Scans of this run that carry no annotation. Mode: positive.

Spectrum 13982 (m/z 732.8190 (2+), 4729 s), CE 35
peak(590.542, 999)

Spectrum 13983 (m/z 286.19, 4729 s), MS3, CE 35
peak(201.016, 999)

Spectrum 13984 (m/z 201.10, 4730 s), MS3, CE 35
peak(142.924, 560)
peak(171.032, 999)
peak(173.114, 691)

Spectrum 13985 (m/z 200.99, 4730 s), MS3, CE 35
peak(115.032, 154)
peak(142.923, 667)
peak(159.067, 152)
peak(170.996, 999)
peak(173.050, 676)

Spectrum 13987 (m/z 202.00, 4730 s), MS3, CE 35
peak(115.867, 104)
peak(142.829, 77)
peak(144.057, 514)
peak(158.930, 45)
peak(159.797, 48)
peak(170.992, 289)
peak(172.008, 999)
peak(173.050, 40)
peak(174.075, 556)

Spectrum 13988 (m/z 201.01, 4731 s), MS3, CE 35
peak(142.917, 551)
peak(159.047, 67)
peak(171.060, 999)
peak(173.083, 608)

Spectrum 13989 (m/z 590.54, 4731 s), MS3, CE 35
peak(448.019, 999)

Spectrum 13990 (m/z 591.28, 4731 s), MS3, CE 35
peak(448.004, 999)

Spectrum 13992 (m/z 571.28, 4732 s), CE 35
peak(201.072, 81)
peak(286.152, 999)

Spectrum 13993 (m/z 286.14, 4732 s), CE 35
peak(201.019, 999)

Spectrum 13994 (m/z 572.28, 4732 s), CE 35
peak(201.031, 51)
peak(286.139, 999)

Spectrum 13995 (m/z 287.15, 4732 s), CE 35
peak(201.006, 820)
peak(202.022, 999)

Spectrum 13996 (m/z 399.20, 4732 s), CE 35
peak(110.086, 120)
peak(277.234, 168)
peak(286.033, 989)
peak(313.179, 638)
peak(339.260, 196)
peak(341.057, 391)
peak(354.087, 292)
peak(355.355, 999)
peak(369.708, 335)

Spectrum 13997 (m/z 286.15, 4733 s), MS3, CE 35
peak(200.977, 999)

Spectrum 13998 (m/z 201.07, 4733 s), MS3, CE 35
peak(115.018, 131)
peak(143.041, 999)
peak(159.109, 784)
peak(171.005, 944)
peak(172.967, 670)

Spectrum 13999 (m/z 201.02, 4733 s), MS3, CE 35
peak(114.947, 126)
peak(142.913, 539)
peak(159.001, 116)
peak(171.045, 999)
peak(173.054, 498)

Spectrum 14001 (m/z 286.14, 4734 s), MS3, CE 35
peak(201.021, 999)

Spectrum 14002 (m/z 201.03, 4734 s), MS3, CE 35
peak(114.997, 99)
peak(143.073, 999)
peak(159.063, 343)
peak(170.930, 951)
peak(172.916, 500)

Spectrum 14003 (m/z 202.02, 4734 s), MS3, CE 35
peak(66.287, 62)
peak(114.955, 64)
peak(116.070, 109)
peak(143.858, 602)
peak(158.949, 59)
peak(159.956, 135)
peak(171.309, 224)
peak(172.096, 999)
peak(173.120, 40)
peak(173.972, 452)

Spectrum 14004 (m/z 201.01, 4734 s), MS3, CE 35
peak(114.980, 142)
peak(143.002, 603)
peak(159.118, 132)
peak(170.982, 569)
peak(173.003, 999)

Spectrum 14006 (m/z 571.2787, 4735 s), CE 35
peak(200.997, 78)
peak(286.150, 999)

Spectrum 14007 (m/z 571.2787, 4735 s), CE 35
peak(201.052, 59)
peak(286.160, 999)

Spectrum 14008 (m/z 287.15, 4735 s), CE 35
peak(201.001, 846)
peak(202.041, 999)

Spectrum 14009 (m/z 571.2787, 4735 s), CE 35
peak(202.023, 76)
peak(202.953, 177)
peak(286.276, 950)
peak(287.066, 989)
peak(288.118, 999)
peak(368.287, 52)
peak(488.311, 286)
peak(529.442, 163)
peak(537.449, 195)

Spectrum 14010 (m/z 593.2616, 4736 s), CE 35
peak(308.120, 999)

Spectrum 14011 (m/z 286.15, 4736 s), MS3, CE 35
peak(201.058, 999)

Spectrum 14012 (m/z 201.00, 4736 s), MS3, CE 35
peak(115.007, 147)
peak(142.924, 371)
peak(171.104, 999)
peak(173.273, 208)

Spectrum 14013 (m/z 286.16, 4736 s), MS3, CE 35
peak(200.996, 999)

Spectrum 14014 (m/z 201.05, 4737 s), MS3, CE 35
peak(114.941, 133)
peak(143.079, 999)
peak(158.977, 90)
peak(171.011, 914)
peak(172.956, 370)

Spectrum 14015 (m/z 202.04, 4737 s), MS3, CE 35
peak(115.110, 143)
peak(115.982, 236)
peak(127.139, 44)
peak(143.421, 433)
peak(144.047, 637)
peak(159.818, 153)
peak(171.314, 85)
peak(172.105, 999)
peak(172.986, 66)
peak(174.059, 941)

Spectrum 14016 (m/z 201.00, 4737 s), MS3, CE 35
peak(115.028, 145)
peak(142.975, 999)
peak(149.028, 67)
peak(159.028, 134)
peak(170.909, 774)
peak(172.909, 549)

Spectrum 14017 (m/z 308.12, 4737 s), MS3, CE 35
peak(159.728, 999)

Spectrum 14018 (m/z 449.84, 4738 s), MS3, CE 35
peak(189.770, 299)
peak(215.143, 319)
peak(216.324, 831)
peak(270.188, 199)
peak(286.125, 524)
peak(298.220, 652)
peak(306.038, 850)
peak(307.028, 999)
peak(312.281, 260)
peak(313.088, 958)
peak(315.097, 513)
peak(316.226, 703)
peak(327.133, 867)
peak(442.327, 264)

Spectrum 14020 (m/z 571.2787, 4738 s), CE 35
peak(201.035, 62)
peak(286.169, 999)

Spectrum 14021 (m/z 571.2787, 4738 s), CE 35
peak(202.251, 150)
peak(283.983, 137)
peak(286.215, 988)
peak(287.221, 999)
peak(288.103, 861)
peak(419.670, 51)
peak(488.059, 234)

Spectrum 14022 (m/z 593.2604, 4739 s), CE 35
peak(308.147, 999)

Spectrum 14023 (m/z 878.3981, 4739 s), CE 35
peak(304.697, 120)
peak(495.293, 492)
peak(518.070, 648)
peak(592.227, 255)
peak(593.646, 433)
peak(598.594, 284)
peak(610.327, 672)
peak(639.527, 239)
peak(736.425, 168)
peak(799.433, 354)
peak(831.785, 569)
peak(841.366, 448)
peak(842.212, 357)
peak(859.660, 999)

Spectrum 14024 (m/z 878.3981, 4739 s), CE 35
peak(432.290, 335)
peak(462.352, 359)
peak(478.702, 417)
peak(518.514, 999)
peak(572.923, 752)
peak(594.275, 696)
peak(596.242, 298)
peak(693.379, 522)
peak(717.508, 318)
peak(749.327, 495)
peak(778.602, 322)
peak(798.595, 730)
peak(860.488, 372)
peak(861.480, 785)

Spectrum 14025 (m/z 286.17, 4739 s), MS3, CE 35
peak(201.002, 999)

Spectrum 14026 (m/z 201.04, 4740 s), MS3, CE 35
peak(115.075, 95)
peak(143.062, 424)
peak(158.975, 120)
peak(170.996, 999)
peak(173.043, 62)

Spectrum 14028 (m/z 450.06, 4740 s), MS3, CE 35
peak(307.039, 999)
peak(307.711, 983)
peak(313.175, 172)
peak(315.983, 239)
peak(317.245, 89)
peak(328.144, 60)

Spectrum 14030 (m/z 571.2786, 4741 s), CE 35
peak(200.982, 172)
peak(201.991, 139)
peak(203.058, 186)
peak(216.241, 72)
peak(286.238, 485)
peak(287.237, 999)
peak(288.239, 609)
peak(443.265, 95)
peak(488.668, 113)
peak(530.261, 87)
peak(545.379, 48)

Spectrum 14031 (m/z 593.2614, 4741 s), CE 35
peak(308.242, 999)

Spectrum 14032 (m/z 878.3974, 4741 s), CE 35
peak(432.230, 506)
peak(518.126, 558)
peak(592.612, 528)
peak(593.515, 439)
peak(596.387, 999)
peak(611.296, 507)
peak(620.667, 775)
peak(715.786, 490)
peak(725.637, 330)
peak(735.392, 716)
peak(788.825, 742)
peak(840.187, 412)
peak(843.697, 388)
peak(859.745, 745)

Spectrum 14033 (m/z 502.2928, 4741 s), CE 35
peak(361.320, 999)
peak(484.291, 72)

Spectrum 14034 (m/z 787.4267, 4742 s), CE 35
peak(426.419, 77)
peak(442.266, 357)
peak(500.652, 140)
peak(502.354, 78)
peak(512.459, 213)
peak(644.214, 999)
peak(646.601, 100)
peak(663.267, 91)
peak(692.359, 965)
peak(738.487, 278)
peak(742.060, 667)
peak(755.821, 131)
peak(769.499, 528)
peak(772.035, 102)

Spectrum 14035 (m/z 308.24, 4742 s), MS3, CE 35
peak(177.943, 999)

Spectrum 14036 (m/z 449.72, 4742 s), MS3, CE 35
peak(220.236, 71)
peak(268.040, 133)
peak(298.266, 156)
peak(305.476, 999)
peak(306.211, 389)
peak(307.244, 257)
peak(308.309, 113)
peak(315.585, 670)
peak(316.322, 201)
peak(327.117, 53)
peak(328.186, 481)
peak(345.126, 52)
peak(429.472, 192)

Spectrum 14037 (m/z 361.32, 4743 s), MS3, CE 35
peak(118.882, 141)
peak(129.100, 98)
peak(131.050, 142)
peak(133.042, 93)
peak(147.120, 127)
peak(171.126, 279)
peak(185.084, 159)
peak(199.027, 130)
peak(201.073, 130)
peak(203.092, 535)
peak(227.070, 102)
peak(269.191, 999)
peak(271.367, 144)
peak(287.248, 143)

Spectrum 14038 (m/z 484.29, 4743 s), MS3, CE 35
peak(151.134, 45)
peak(154.937, 57)
peak(205.305, 107)
peak(269.387, 130)
peak(287.487, 277)
peak(291.073, 61)
peak(348.094, 145)
peak(441.297, 999)

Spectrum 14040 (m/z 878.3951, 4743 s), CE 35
peak(295.717, 152)
peak(344.264, 133)
peak(392.108, 220)
peak(487.447, 211)
peak(502.274, 339)
peak(518.322, 148)
peak(539.504, 139)
peak(542.263, 153)
peak(593.570, 536)
peak(625.786, 380)
peak(718.465, 286)
peak(763.864, 496)
peak(859.583, 444)
peak(860.596, 999)

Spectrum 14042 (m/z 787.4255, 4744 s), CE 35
peak(436.017, 81)
peak(476.353, 462)
peak(484.132, 112)
peak(529.450, 86)
peak(541.525, 116)
peak(591.088, 199)
peak(644.482, 999)
peak(660.456, 89)
peak(701.778, 225)
peak(725.159, 248)
peak(750.448, 229)
peak(751.340, 176)
peak(769.388, 358)
peak(770.370, 445)

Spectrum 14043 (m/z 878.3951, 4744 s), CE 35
peak(367.902, 460)
peak(412.285, 944)
peak(479.738, 391)
peak(610.927, 799)
peak(613.347, 554)
peak(667.150, 516)
peak(684.152, 999)
peak(686.669, 513)
peak(758.746, 670)
peak(809.571, 492)
peak(819.110, 376)
peak(834.741, 358)
peak(860.309, 437)
peak(861.840, 852)

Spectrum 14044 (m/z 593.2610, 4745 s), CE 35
peak(308.151, 999)
peak(309.224, 141)

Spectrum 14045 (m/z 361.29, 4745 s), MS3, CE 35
peak(119.049, 124)
peak(130.991, 198)
peak(132.998, 82)
peak(157.083, 104)
peak(159.145, 89)
peak(171.137, 170)
peak(185.048, 145)
peak(189.185, 99)
peak(199.093, 167)
peak(203.110, 516)
peak(213.249, 91)
peak(241.207, 107)
peak(269.222, 999)
peak(287.297, 205)

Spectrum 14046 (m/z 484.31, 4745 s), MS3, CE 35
peak(120.844, 193)
peak(203.065, 56)
peak(227.335, 50)
peak(269.363, 461)
peak(287.351, 347)
peak(291.292, 73)
peak(304.963, 164)
peak(405.896, 168)
peak(441.376, 999)

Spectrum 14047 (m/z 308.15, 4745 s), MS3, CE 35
peak(181.699, 455)
peak(219.604, 999)

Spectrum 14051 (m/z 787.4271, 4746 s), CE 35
peak(400.353, 136)
peak(501.176, 222)
peak(502.020, 297)
peak(503.156, 180)
peak(521.587, 120)
peak(550.261, 64)
peak(590.735, 506)
peak(632.452, 165)
peak(641.111, 75)
peak(643.928, 999)
peak(655.768, 105)
peak(741.153, 66)
peak(741.767, 73)
peak(769.334, 307)

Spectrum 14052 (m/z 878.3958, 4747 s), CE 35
peak(377.224, 133)
peak(387.455, 365)
peak(441.980, 280)
peak(490.576, 167)
peak(582.463, 132)
peak(592.430, 623)
peak(617.511, 999)
peak(686.551, 477)
peak(706.391, 939)
peak(756.221, 519)
peak(819.778, 542)
peak(842.672, 433)
peak(861.144, 536)

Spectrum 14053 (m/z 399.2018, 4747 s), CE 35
peak(286.210, 999)

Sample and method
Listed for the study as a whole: food metagenome, blank sample
Instrument: LTQ-FT (Thermo Fisher Scientific)
This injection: food: Pork sausage Vienna; organism: food metagenome
Study: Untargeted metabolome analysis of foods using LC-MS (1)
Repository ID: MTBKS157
